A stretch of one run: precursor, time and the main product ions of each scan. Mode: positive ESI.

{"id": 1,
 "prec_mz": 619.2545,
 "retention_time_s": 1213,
 "mz": [619.256, 514.323, 561.247, 506.047, 561.836, 566.104, 511.279, 473.834, 584.453, 270.100],
 "height": [1.00, 0.09, 0.07, 0.07, 0.06, 0.06, 0.06, 0.05, 0.05, 0.05]}

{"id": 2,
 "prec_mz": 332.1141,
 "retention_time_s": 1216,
 "mz": [332.113, 294.914, 233.072, 312.926, 299.905, 269.920, 300.910, 254.886, 276.909, 193.938],
 "height": [1.00, 0.22, 0.22, 0.21, 0.20, 0.19, 0.19, 0.15, 0.14, 0.14]}

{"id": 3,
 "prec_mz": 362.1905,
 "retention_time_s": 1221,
 "mz": [362.191, 326.099, 323.868, 327.880, 329.881, 329.112, 299.901, 339.881, 301.895, 318.880],
 "height": [1.00, 0.17, 0.14, 0.14, 0.13, 0.12, 0.10, 0.10, 0.09, 0.09]}

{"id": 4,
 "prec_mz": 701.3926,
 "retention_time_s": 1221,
 "mz": [701.393, 628.734, 558.752, 639.046, 559.495, 445.309, 540.264, 579.655, 603.477, 467.174],
 "height": [1.00, 0.10, 0.08, 0.08, 0.07, 0.07, 0.07, 0.06, 0.06, 0.06]}

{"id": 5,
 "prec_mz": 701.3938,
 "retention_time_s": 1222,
 "mz": [701.390, 550.885, 415.323, 573.174, 567.159, 561.242, 618.740, 183.158, 423.728, 514.994],
 "height": [1.00, 0.03, 0.03, 0.03, 0.03, 0.03, 0.03, 0.03, 0.03, 0.03]}

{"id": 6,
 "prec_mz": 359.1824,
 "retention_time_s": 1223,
 "mz": [359.183, 317.898, 290.900, 299.892, 329.887, 330.882, 297.891, 320.867, 316.893, 336.881],
 "height": [1.00, 0.31, 0.29, 0.24, 0.24, 0.22, 0.21, 0.20, 0.18, 0.17]}

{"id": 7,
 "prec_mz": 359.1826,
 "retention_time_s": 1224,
 "mz": [359.181, 233.071, 337.178, 340.870, 299.908, 336.897, 206.112, 244.935, 336.906, 290.893],
 "height": [1.00, 0.31, 0.30, 0.26, 0.24, 0.19, 0.17, 0.16, 0.16, 0.16]}

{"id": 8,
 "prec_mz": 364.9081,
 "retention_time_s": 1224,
 "mz": [362.191, 362.693, 363.195, 334.893, 346.894, 304.895, 330.401, 336.868, 358.357, 268.127],
 "height": [1.00, 0.67, 0.23, 0.05, 0.05, 0.04, 0.04, 0.04, 0.04, 0.04]}

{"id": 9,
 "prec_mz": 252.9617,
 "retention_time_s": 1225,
 "mz": [234.948, 216.940, 235.951, 198.931, 230.929, 212.921, 213.924, 199.932, 232.929, 248.945],
 "height": [1.00, 0.37, 0.32, 0.31, 0.30, 0.25, 0.19, 0.16, 0.15, 0.13]}

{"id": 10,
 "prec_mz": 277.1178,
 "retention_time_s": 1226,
 "mz": [234.951, 216.941, 198.930, 252.964, 257.966, 166.085, 236.949, 120.075, 180.949, 134.941],
 "height": [1.00, 0.42, 0.26, 0.25, 0.23, 0.17, 0.12, 0.11, 0.11, 0.11]}

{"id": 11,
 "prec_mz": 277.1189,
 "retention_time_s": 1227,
 "mz": [234.952, 216.938, 198.930, 252.964, 120.080, 180.949, 166.081, 236.950, 257.972, 162.939],
 "height": [1.00, 0.40, 0.29, 0.17, 0.14, 0.13, 0.12, 0.11, 0.10, 0.10]}

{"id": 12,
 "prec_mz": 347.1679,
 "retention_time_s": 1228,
 "mz": [347.169, 260.908, 329.889, 271.913, 308.909, 304.907, 210.987, 106.062, 331.388, 290.898],
 "height": [1.00, 0.12, 0.11, 0.09, 0.08, 0.08, 0.07, 0.07, 0.07, 0.07]}

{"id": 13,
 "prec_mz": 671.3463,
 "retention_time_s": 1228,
 "mz": [671.345, 613.344, 630.726, 570.184, 583.295, 577.218, 433.951, 644.730, 476.390, 587.258],
 "height": [1.00, 0.09, 0.07, 0.06, 0.04, 0.04, 0.04, 0.04, 0.04, 0.04]}

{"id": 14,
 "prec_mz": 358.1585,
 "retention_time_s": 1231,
 "mz": [358.159, 290.899, 269.922, 233.069, 324.878, 356.149, 355.151, 281.895, 299.906, 308.903],
 "height": [1.00, 0.19, 0.15, 0.12, 0.10, 0.10, 0.10, 0.09, 0.09, 0.09]}

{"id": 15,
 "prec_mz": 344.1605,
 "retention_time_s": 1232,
 "mz": [344.158, 146.041, 330.914, 312.962, 216.004, 293.924, 190.059, 294.138, 329.895, 329.314],
 "height": [1.00, 0.25, 0.18, 0.16, 0.16, 0.16, 0.14, 0.14, 0.14, 0.14]}

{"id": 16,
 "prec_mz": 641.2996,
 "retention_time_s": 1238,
 "mz": [641.300, 583.295, 584.293, 525.300, 585.293, 428.847, 410.834, 447.849, 392.830, 458.833],
 "height": [1.00, 0.15, 0.05, 0.03, 0.03, 0.02, 0.02, 0.02, 0.02, 0.02]}

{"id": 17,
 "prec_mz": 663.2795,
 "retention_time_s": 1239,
 "mz": [663.278, 548.808, 591.776, 515.798, 520.001, 567.604, 425.428, 544.535, 549.142, 562.986],
 "height": [1.00, 0.11, 0.10, 0.09, 0.09, 0.08, 0.08, 0.08, 0.08, 0.08]}

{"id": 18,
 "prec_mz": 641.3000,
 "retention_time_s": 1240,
 "mz": [641.300, 583.298, 584.296, 428.856, 525.291, 594.751, 586.297, 392.830, 410.848, 585.302],
 "height": [1.00, 0.21, 0.08, 0.02, 0.02, 0.02, 0.02, 0.02, 0.02, 0.02]}

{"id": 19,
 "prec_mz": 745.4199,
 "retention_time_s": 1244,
 "mz": [745.418, 129.100, 201.130, 679.230, 561.373, 436.123, 635.332, 662.732, 530.869, 557.442],
 "height": [1.00, 0.14, 0.14, 0.12, 0.11, 0.09, 0.08, 0.08, 0.08, 0.08]}

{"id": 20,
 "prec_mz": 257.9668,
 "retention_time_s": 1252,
 "mz": [234.951, 198.930, 216.938, 214.925, 252.961, 235.948, 230.932, 176.937, 196.916, 158.930],
 "height": [1.00, 0.59, 0.46, 0.19, 0.16, 0.15, 0.12, 0.12, 0.12, 0.11]}

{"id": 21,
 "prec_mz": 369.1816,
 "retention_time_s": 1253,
 "mz": [369.180, 354.884, 330.879, 336.878, 334.881, 366.694, 214.909, 327.880, 184.936, 337.380],
 "height": [1.00, 0.15, 0.11, 0.11, 0.09, 0.09, 0.09, 0.08, 0.08, 0.08]}

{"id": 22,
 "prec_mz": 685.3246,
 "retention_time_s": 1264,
 "mz": [685.322, 173.130, 627.303, 174.132, 535.851, 592.264, 209.114, 372.855, 562.948, 346.144],
 "height": [1.00, 0.28, 0.13, 0.06, 0.06, 0.06, 0.06, 0.06, 0.06, 0.06]}

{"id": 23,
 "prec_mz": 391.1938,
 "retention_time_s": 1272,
 "mz": [391.194, 354.883, 367.874, 302.890, 357.881, 368.878, 349.366, 330.389, 350.867, 284.868],
 "height": [1.00, 0.15, 0.13, 0.13, 0.12, 0.12, 0.11, 0.11, 0.11, 0.10]}

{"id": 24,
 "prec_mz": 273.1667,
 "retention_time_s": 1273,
 "mz": [234.951, 216.940, 273.168, 252.961, 198.929, 230.931, 257.966, 253.056, 250.937, 158.928],
 "height": [1.00, 0.48, 0.35, 0.23, 0.22, 0.10, 0.10, 0.09, 0.08, 0.07]}

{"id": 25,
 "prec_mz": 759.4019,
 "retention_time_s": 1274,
 "mz": [759.398, 129.097, 201.119, 683.187, 360.240, 388.205, 467.798, 577.222, 645.072, 115.086],
 "height": [1.00, 0.14, 0.08, 0.07, 0.07, 0.06, 0.06, 0.06, 0.06, 0.06]}

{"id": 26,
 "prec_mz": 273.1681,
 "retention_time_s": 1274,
 "mz": [234.951, 198.931, 273.169, 216.945, 252.965, 214.920, 257.969, 158.925, 232.933, 239.951],
 "height": [1.00, 0.58, 0.56, 0.47, 0.18, 0.15, 0.15, 0.14, 0.12, 0.11]}

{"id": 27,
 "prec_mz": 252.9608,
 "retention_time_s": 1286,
 "mz": [234.952, 216.940, 252.958, 198.930, 230.931, 217.938, 239.936, 231.928, 200.935, 163.966],
 "height": [1.00, 0.43, 0.39, 0.30, 0.26, 0.17, 0.17, 0.14, 0.14, 0.13]}

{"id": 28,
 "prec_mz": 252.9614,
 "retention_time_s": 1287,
 "mz": [234.952, 216.939, 198.930, 252.961, 236.951, 235.955, 239.937, 212.917, 248.944, 154.962],
 "height": [1.00, 0.47, 0.39, 0.38, 0.24, 0.20, 0.19, 0.16, 0.16, 0.15]}

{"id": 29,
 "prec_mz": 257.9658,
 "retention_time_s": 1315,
 "mz": [234.950, 198.930, 216.939, 212.921, 252.953, 158.928, 133.978, 236.947, 194.913, 235.946],
 "height": [1.00, 0.54, 0.38, 0.26, 0.23, 0.18, 0.17, 0.16, 0.13, 0.11]}

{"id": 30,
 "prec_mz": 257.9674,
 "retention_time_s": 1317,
 "mz": [234.950, 198.926, 216.939, 257.965, 236.945, 252.961, 232.927, 106.967, 194.909, 212.919],
 "height": [1.00, 0.50, 0.44, 0.24, 0.21, 0.18, 0.13, 0.13, 0.12, 0.12]}

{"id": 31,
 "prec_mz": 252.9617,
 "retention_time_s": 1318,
 "mz": [234.950, 216.942, 252.961, 232.933, 198.931, 239.935, 248.940, 185.898, 158.929, 203.913],
 "height": [1.00, 0.67, 0.43, 0.23, 0.22, 0.21, 0.21, 0.20, 0.17, 0.16]}

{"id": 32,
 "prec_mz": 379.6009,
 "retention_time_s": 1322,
 "mz": [143.081, 160.042, 333.088, 241.032, 144.085, 336.061, 177.994, 162.038, 151.981, 338.069],
 "height": [1.00, 0.62, 0.27, 0.21, 0.20, 0.19, 0.16, 0.13, 0.13, 0.13]}

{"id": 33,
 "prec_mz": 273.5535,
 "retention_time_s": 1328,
 "mz": [234.952, 198.929, 216.942, 257.967, 171.002, 235.957, 230.930, 252.964, 271.075, 260.914],
 "height": [1.00, 0.43, 0.39, 0.20, 0.14, 0.14, 0.12, 0.12, 0.11, 0.11]}

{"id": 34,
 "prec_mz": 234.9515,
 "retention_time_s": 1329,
 "mz": [234.953, 198.931, 216.940, 200.943, 199.926, 212.912, 164.922, 168.926, 191.941, 230.931],
 "height": [1.00, 0.39, 0.34, 0.21, 0.19, 0.13, 0.13, 0.12, 0.12, 0.11]}

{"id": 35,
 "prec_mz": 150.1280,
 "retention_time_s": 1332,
 "mz": [135.104, 150.128, 134.096, 120.081, 134.943, 116.932, 92.040, 130.009, 128.018, 124.971],
 "height": [1.00, 0.71, 0.28, 0.10, 0.09, 0.08, 0.07, 0.07, 0.07, 0.07]}

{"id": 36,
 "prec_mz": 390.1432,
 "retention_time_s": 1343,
 "mz": [284.072, 293.078, 199.021, 275.065, 153.091, 223.075, 232.998, 151.074, 141.020, 271.089],
 "height": [1.00, 0.71, 0.67, 0.66, 0.27, 0.23, 0.22, 0.21, 0.20, 0.20]}

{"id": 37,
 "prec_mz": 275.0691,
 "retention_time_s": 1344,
 "mz": [234.952, 216.942, 198.928, 223.074, 262.055, 252.964, 257.970, 198.956, 193.118, 151.076],
 "height": [1.00, 0.51, 0.31, 0.28, 0.26, 0.26, 0.22, 0.21, 0.18, 0.18]}

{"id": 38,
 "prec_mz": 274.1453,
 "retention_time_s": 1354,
 "mz": [234.953, 216.942, 198.931, 274.146, 256.135, 252.963, 159.068, 228.139, 186.052, 257.971],
 "height": [1.00, 0.61, 0.39, 0.22, 0.22, 0.17, 0.16, 0.12, 0.10, 0.09]}

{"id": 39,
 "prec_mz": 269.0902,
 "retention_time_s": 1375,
 "mz": [269.090, 130.066, 266.999, 257.992, 193.941, 152.955, 159.087, 212.918, 134.942, 236.930],
 "height": [1.00, 0.18, 0.09, 0.08, 0.06, 0.06, 0.06, 0.05, 0.05, 0.05]}

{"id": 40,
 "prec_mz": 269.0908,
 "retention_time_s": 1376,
 "mz": [269.090, 130.064, 170.061, 131.068, 257.993, 159.096, 222.930, 250.868, 230.050, 239.926],
 "height": [1.00, 0.23, 0.12, 0.11, 0.10, 0.09, 0.08, 0.07, 0.07, 0.06]}

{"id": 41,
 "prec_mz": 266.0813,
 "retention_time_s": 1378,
 "mz": [130.064, 241.064, 188.072, 230.050, 259.078, 159.091, 248.064, 146.060, 212.039, 131.069],
 "height": [1.00, 0.55, 0.48, 0.46, 0.23, 0.18, 0.17, 0.14, 0.12, 0.12]}

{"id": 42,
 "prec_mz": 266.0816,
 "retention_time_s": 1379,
 "mz": [130.064, 230.051, 159.090, 241.064, 188.070, 142.018, 242.071, 245.071, 131.066, 170.059],
 "height": [1.00, 0.82, 0.58, 0.50, 0.41, 0.38, 0.34, 0.27, 0.27, 0.27]}

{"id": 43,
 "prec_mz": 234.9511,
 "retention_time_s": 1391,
 "mz": [234.951, 216.942, 191.937, 198.929, 158.930, 200.948, 193.948, 208.936, 217.935, 178.920],
 "height": [1.00, 0.35, 0.31, 0.26, 0.22, 0.18, 0.17, 0.14, 0.13, 0.12]}

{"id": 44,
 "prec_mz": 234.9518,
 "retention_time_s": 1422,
 "mz": [234.952, 216.942, 198.930, 209.960, 191.937, 150.961, 213.924, 158.927, 182.941, 193.123],
 "height": [1.00, 0.37, 0.35, 0.21, 0.18, 0.18, 0.15, 0.14, 0.14, 0.13]}

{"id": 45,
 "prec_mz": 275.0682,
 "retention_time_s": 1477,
 "mz": [234.952, 216.941, 257.967, 198.932, 252.964, 223.077, 217.947, 242.922, 235.952, 236.945],
 "height": [1.00, 0.58, 0.41, 0.40, 0.26, 0.21, 0.18, 0.16, 0.15, 0.14]}

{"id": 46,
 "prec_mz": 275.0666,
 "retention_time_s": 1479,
 "mz": [234.951, 216.940, 257.969, 198.929, 252.963, 236.944, 235.951, 223.070, 214.067, 191.936],
 "height": [1.00, 0.51, 0.29, 0.28, 0.22, 0.13, 0.13, 0.12, 0.11, 0.09]}

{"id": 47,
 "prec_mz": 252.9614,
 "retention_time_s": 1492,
 "mz": [234.950, 252.961, 216.939, 198.930, 221.922, 239.935, 218.944, 200.945, 194.912, 230.928],
 "height": [1.00, 0.31, 0.26, 0.21, 0.21, 0.20, 0.19, 0.19, 0.17, 0.17]}

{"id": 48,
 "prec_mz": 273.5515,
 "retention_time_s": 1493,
 "mz": [234.952, 216.942, 198.933, 252.962, 257.969, 214.919, 260.913, 235.957, 230.937, 221.920],
 "height": [1.00, 0.31, 0.30, 0.16, 0.08, 0.08, 0.06, 0.06, 0.06, 0.05]}

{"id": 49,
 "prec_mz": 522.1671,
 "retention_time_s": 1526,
 "mz": [160.042, 408.124, 132.045, 201.067, 114.037, 178.088, 115.051, 333.094, 173.074, 522.161],
 "height": [1.00, 0.90, 0.41, 0.39, 0.38, 0.30, 0.26, 0.24, 0.23, 0.22]}

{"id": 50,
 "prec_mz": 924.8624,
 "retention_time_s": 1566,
 "mz": [922.004, 923.002, 922.166, 924.849, 790.010, 756.356, 217.072, 137.972, 853.030, 887.590],
 "height": [1.00, 0.28, 0.11, 0.10, 0.08, 0.08, 0.07, 0.07, 0.07, 0.05]}

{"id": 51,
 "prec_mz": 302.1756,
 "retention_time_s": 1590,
 "mz": [284.164, 300.161, 302.174, 186.057, 256.169, 184.077, 285.166, 254.153, 185.080, 282.147],
 "height": [1.00, 0.84, 0.51, 0.41, 0.37, 0.35, 0.31, 0.28, 0.27, 0.27]}

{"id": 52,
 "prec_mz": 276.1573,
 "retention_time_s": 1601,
 "mz": [234.951, 216.941, 198.930, 257.966, 252.962, 235.951, 180.953, 199.928, 234.887, 236.947],
 "height": [1.00, 0.43, 0.34, 0.27, 0.16, 0.13, 0.11, 0.09, 0.08, 0.07]}

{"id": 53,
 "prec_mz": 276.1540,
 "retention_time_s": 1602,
 "mz": [234.952, 216.940, 257.968, 252.968, 198.930, 236.954, 180.950, 235.952, 217.939, 213.917],
 "height": [1.00, 0.44, 0.29, 0.25, 0.24, 0.23, 0.15, 0.13, 0.09, 0.08]}

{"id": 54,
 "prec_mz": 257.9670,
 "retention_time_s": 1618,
 "mz": [234.952, 198.931, 216.941, 230.933, 257.964, 250.939, 214.921, 133.979, 194.907, 212.934],
 "height": [1.00, 0.57, 0.24, 0.20, 0.19, 0.16, 0.16, 0.15, 0.15, 0.15]}

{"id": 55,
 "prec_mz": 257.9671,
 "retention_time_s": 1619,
 "mz": [234.950, 198.928, 216.939, 252.956, 194.910, 257.965, 217.943, 230.934, 212.919, 232.924],
 "height": [1.00, 0.59, 0.39, 0.32, 0.19, 0.16, 0.15, 0.14, 0.13, 0.12]}

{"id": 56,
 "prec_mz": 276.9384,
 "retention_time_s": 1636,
 "mz": [234.952, 216.941, 198.929, 252.963, 235.953, 257.969, 236.950, 269.916, 218.940, 180.946],
 "height": [1.00, 0.56, 0.45, 0.19, 0.18, 0.13, 0.10, 0.08, 0.08, 0.08]}

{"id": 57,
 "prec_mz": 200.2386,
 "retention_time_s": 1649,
 "mz": [200.238, 156.969, 174.976, 138.962, 120.954, 134.940, 176.985, 176.970, 158.969, 170.966],
 "height": [1.00, 0.59, 0.55, 0.49, 0.34, 0.27, 0.25, 0.19, 0.17, 0.15]}

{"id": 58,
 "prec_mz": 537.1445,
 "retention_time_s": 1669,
 "mz": [398.078, 182.025, 165.063, 239.043, 171.058, 270.082, 358.084, 399.077, 350.101, 240.041],
 "height": [1.00, 0.35, 0.28, 0.12, 0.09, 0.09, 0.09, 0.08, 0.07, 0.05]}

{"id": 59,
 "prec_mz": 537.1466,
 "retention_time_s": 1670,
 "mz": [398.078, 182.025, 165.064, 239.043, 171.061, 399.088, 162.056, 358.078, 143.082, 466.104],
 "height": [1.00, 0.83, 0.74, 0.30, 0.22, 0.19, 0.14, 0.14, 0.12, 0.10]}

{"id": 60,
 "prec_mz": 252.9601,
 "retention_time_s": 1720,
 "mz": [234.951, 216.938, 198.931, 221.919, 252.962, 230.927, 200.929, 239.936, 235.950, 140.918],
 "height": [1.00, 0.38, 0.25, 0.21, 0.21, 0.19, 0.19, 0.18, 0.17, 0.17]}

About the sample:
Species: Homo sapiens
MS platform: maXis
Study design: Metabolomics of human cystic fibrosis lung tissue samples analysed by mass spectrometry.
Sample: method: maXis instrument; material: lung tissue; clinical group: cystic fibrosis
Study: CysticFibrosis LungTissue
Accession: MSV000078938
